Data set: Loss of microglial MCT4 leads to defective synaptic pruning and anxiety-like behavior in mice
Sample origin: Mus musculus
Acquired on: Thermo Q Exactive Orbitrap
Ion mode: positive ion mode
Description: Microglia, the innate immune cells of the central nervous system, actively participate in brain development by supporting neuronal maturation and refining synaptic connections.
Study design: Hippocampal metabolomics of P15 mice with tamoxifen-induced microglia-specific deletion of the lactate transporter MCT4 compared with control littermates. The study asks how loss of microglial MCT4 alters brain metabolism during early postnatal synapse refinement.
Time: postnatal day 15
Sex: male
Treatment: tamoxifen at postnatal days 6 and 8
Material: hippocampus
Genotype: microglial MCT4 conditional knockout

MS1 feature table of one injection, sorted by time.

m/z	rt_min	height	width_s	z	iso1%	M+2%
180.022	1.80	2.4e5	7	-	-	-
316.176	1.80	9.1e4	1	-	-	-
208.016	1.80	6.3e4	8	-	-	-
399.074	1.80	6.2e4	1	-	-	-
129.055	1.80	5.0e4	2	-	-	-
227.128	1.80	4.7e4	20	-	-	-
162.575	1.80	3.6e4	2	-	-	-
157.994	1.80	2.8e4	4	-	-	-
116.524	1.80	2.5e4	4	-	-	-
165.076	1.81	1.8e5	2	-	-	-
218.064	1.81	1.5e5	1	-	-	-
260.022	1.81	1.0e5	1	-	-	-
197.551	1.81	8.0e4	1	-	-	-
107.086	1.81	7.9e4	1	-	-	-
172.133	1.81	4.3e5	2	-	-	-
123.049	1.81	3.3e5	8	-	-	-
119.086	1.81	4.6e4	5	-	-	-
127.112	1.81	3.0e4	4	-	-	-
258.983	1.81	2.6e4	2	-	-	-
188.958	1.82	6.2e4	9	-	-	-
468.308	1.82	5.5e4	5	-	-	-
202.159	1.82	5.3e4	5	-	-	-
183.138	1.82	4.6e4	3	-	-	-
173.117	1.82	4.0e4	2	-	-	-
73.047	1.82	3.8e4	8	-	-	-
200.013	1.82	3.7e4	6	-	-	-
213.142	1.82	4.9e5	4	1	12	-
223.988	1.82	3.1e5	12	-	-	-
400.342	1.82	2.9e5	4	1	23	-
132.531	1.82	2.6e5	9	-	-	-
197.021	1.82	2.0e5	7	-	-	-
116.107	1.82	1.6e5	6	-	-	-
273.167	1.82	7.4e4	1	-	-	-
518.322	1.82	5.8e4	6	-	-	-
257.168	1.82	4.8e4	5	-	-	-
303.058	1.82	4.6e4	8	-	-	-
110.012	1.82	4.4e4	2	-	-	-
72.044	1.82	3.5e4	3	-	-	-
204.175	1.82	3.1e4	2	-	-	-
102.066	1.83	9.3e4	12	-	-	-
310.162	1.83	6.3e4	3	-	-	-
195.020	1.83	5.7e4	5	-	-	-
129.536	1.83	5.7e4	7	-	-	-
147.984	1.83	4.4e4	8	-	-	-
227.164	1.83	3.6e4	3	-	-	-
330.228	1.83	3.5e4	3	-	-	-
68.993	1.84	2.1e5	2	-	-	-
111.023	1.84	1.0e5	2	-	-	-
117.066	1.84	8.6e4	14	-	-	-
296.147	1.84	7.5e4	5	-	-	-
163.991	1.84	5.4e4	8	-	-	-
223.181	1.84	4.7e4	7	-	-	-
288.641	1.84	3.5e4	6	-	-	-
241.143	1.84	3.2e4	3	-	-	-
115.077	1.84	1.0e5	6	-	-	-
409.256	1.84	4.1e4	5	-	-	-
297.243	1.84	2.5e4	5	-	-	-
218.121	1.85	1.2e5	1	-	-	-
84.508	1.85	8.4e4	3	-	-	-
520.340	1.85	5.6e4	3	-	-	-
90.507	1.85	5.4e4	4	-	-	-
112.520	1.85	4.3e4	4	-	-	-
391.285	1.85	2.6e4	2	-	-	-
76.076	1.85	2.5e4	5	-	-	-
524.371	1.86	5.3e5	8	-	-	-
544.340	1.86	4.4e5	3	1	41	15
494.324	1.86	3.1e5	3	1	28	-
81.045	1.86	3.0e5	9	-	-	-
390.207	1.86	1.8e5	1	-	-	-
399.770	1.86	1.7e5	4	-	-	-
97.076	1.86	1.6e5	7	-	-	-
522.356	1.86	1.5e5	6	1	33	-
299.633	1.86	1.2e5	1	-	-	-
190.072	1.86	1.2e5	1	-	-	-
274.274	1.86	1.1e5	8	-	-	-
438.298	1.86	1.0e5	6	1	28	-
131.035	1.86	9.7e4	9	-	-	-
566.322	1.86	8.9e4	2	-	-	-
216.142	1.86	8.1e4	8	-	-	-
392.259	1.86	7.4e4	6	2	65	-
207.018	1.86	7.0e4	3	-	-	-
186.149	1.86	6.5e4	1	-	-	-
84.619	1.86	6.0e4	2	-	-	-
410.762	1.86	5.2e4	7	-	-	-
133.530	1.86	5.1e4	1	-	-	-
81.393	1.86	4.6e4	3	-	-	-
480.309	1.86	4.5e4	9	-	-	-
230.248	1.86	4.2e4	8	-	-	-
128.107	1.86	4.2e4	2	-	-	-
454.293	1.86	3.9e4	7	-	-	-
516.306	1.86	3.8e4	2	-	-	-
274.625	1.86	3.8e4	2	-	-	-
407.261	1.86	3.6e4	1	-	-	-
414.254	1.86	3.2e4	7	-	-	-
187.134	1.86	3.2e4	6	-	-	-
386.256	1.86	3.1e4	5	-	-	-
142.123	1.86	2.7e4	5	-	-	-
290.610	1.86	2.3e4	3	-	-	-
850.555	1.86	2.1e4	3	-	-	-
257.222	1.88	4.9e5	1	-	-	-
95.060	1.88	1.5e5	10	-	-	-
86.951	1.88	5.3e4	3	-	-	-
860.510	1.88	3.5e4	3	-	-	-
397.325	1.88	2.8e4	8	-	-	-
309.206	1.88	2.5e4	4	-	-	-
408.258	1.88	3.0e5	8	-	-	-
393.740	1.88	1.8e5	8	2	52	-
302.305	1.88	1.1e5	3	-	-	-
464.314	1.88	7.4e4	5	-	-	-
400.272	1.88	6.7e4	6	-	-	-
421.265	1.88	5.4e4	3	-	-	-
179.070	1.88	4.1e4	2	-	-	-
77.043	1.88	2.8e4	5	-	-	-
413.780	1.88	2.4e4	2	-	-	-
418.748	1.89	2.3e5	8	2	64	-
205.017	1.89	1.8e5	8	-	-	-
757.558	1.89	9.2e4	7	-	-	-
570.283	1.89	7.3e4	6	1	27	-
415.764	1.89	7.1e4	2	-	-	-
428.269	1.89	6.8e4	6	-	-	-
728.521	1.89	5.3e4	3	-	-	-
783.069	1.89	4.9e4	4	-	-	-
794.566	1.89	4.6e4	2	-	-	-
478.330	1.89	4.0e4	5	-	-	-
411.264	1.89	3.5e4	2	-	-	-
787.545	1.89	3.4e4	2	2	75	-
398.762	1.89	3.4e4	5	-	-	-
594.377	1.89	3.1e4	7	-	-	-
444.764	1.89	3.1e4	5	-	-	-
799.542	1.89	2.9e4	3	-	-	-
829.556	1.89	2.8e4	5	-	-	-
102.074	1.89	2.7e4	4	-	-	-
831.571	1.89	2.3e4	5	-	-	-
772.078	1.89	2.3e4	4	-	-	-
226.159	1.89	1.8e4	3	-	-	-
431.755	1.89	8.0e4	5	2	45	-
415.262	1.89	7.0e4	9	-	-	-
530.324	1.89	3.6e4	8	-	-	-
295.227	1.89	3.3e4	7	-	-	-
92.037	1.89	2.2e4	5	-	-	-
496.340	1.90	3.7e5	8	1	25	-
832.585	1.90	1.8e5	7	1	64	-
754.537	1.90	1.4e5	6	1	63	-
432.764	1.90	1.4e5	6	2	44	-
804.553	1.90	1.3e5	5	1	48	-
780.554	1.90	1.2e5	7	-	-	-
678.507	1.90	1.1e5	6	-	-	-
420.764	1.90	9.3e4	4	1	38	-
406.747	1.90	8.2e4	7	2	62	-
430.748	1.90	8.1e4	8	-	-	-
792.555	1.90	7.5e4	6	1	76	-
502.293	1.90	6.8e4	6	-	-	-
126.022	1.90	5.1e4	9	-	-	-
132.056	1.90	3.1e4	9	-	-	-
233.079	1.90	2.9e4	1	-	-	-
414.755	1.90	2.6e4	3	-	-	-
153.128	1.90	2.2e4	2	-	-	-
747.574	1.90	2.2e4	5	-	-	-
411.304	1.90	1.8e4	5	-	-	-
636.424	1.90	1.8e4	4	-	-	-
794.604	1.90	1.7e4	4	-	-	-
127.016	1.90	2.5e5	1	-	-	-
205.060	1.90	2.2e5	1	-	-	-
707.542	1.90	1.9e5	6	-	-	-
526.293	1.90	1.9e5	5	1	29	-
525.375	1.90	1.7e5	8	1	18	-
768.555	1.90	1.6e5	5	1	53	24
756.553	1.90	1.2e5	5	-	-	-
730.594	1.90	1.0e5	6	-	-	-
736.576	1.90	9.1e4	6	-	-	-
732.608	1.90	6.9e4	5	-	-	-
401.246	1.90	6.5e4	6	2	50	-
828.552	1.90	4.3e4	4	-	-	-
87.062	1.90	4.2e4	5	-	-	-
830.567	1.90	4.0e4	8	-	-	-
356.294	1.90	3.9e4	4	-	-	-
776.559	1.90	3.9e4	7	-	-	-
744.554	1.90	3.8e4	5	-	-	-
837.619	1.90	3.4e4	2	-	-	-
580.361	1.90	3.3e4	5	-	-	-
258.279	1.90	3.3e4	4	-	-	-
858.600	1.90	2.8e4	4	-	-	-
424.778	1.90	2.7e4	5	-	-	-
125.000	1.90	2.5e4	3	-	-	-
200.973	1.90	2.3e4	3	-	-	-
772.582	1.90	2.1e4	5	-	-	-
651.443	1.90	2.0e4	3	-	-	-
794.060	1.90	2.0e4	3	-	-	-
504.345	1.90	1.9e4	3	-	-	-
704.578	1.90	1.5e4	4	-	-	-
232.137	1.91	7.4e4	2	-	-	-
200.165	1.91	6.1e4	1	-	-	-
337.237	1.91	3.5e4	2	-	-	-
429.270	1.91	2.2e4	5	-	-	-
112.520	1.91	2.0e4	3	-	-	-
226.180	1.92	1.1e5	2	-	-	-
244.191	1.92	9.9e4	1	-	-	-
781.558	1.92	6.9e4	7	-	-	-
207.124	1.92	6.7e4	1	-	-	-
431.250	1.92	4.3e4	7	-	-	-
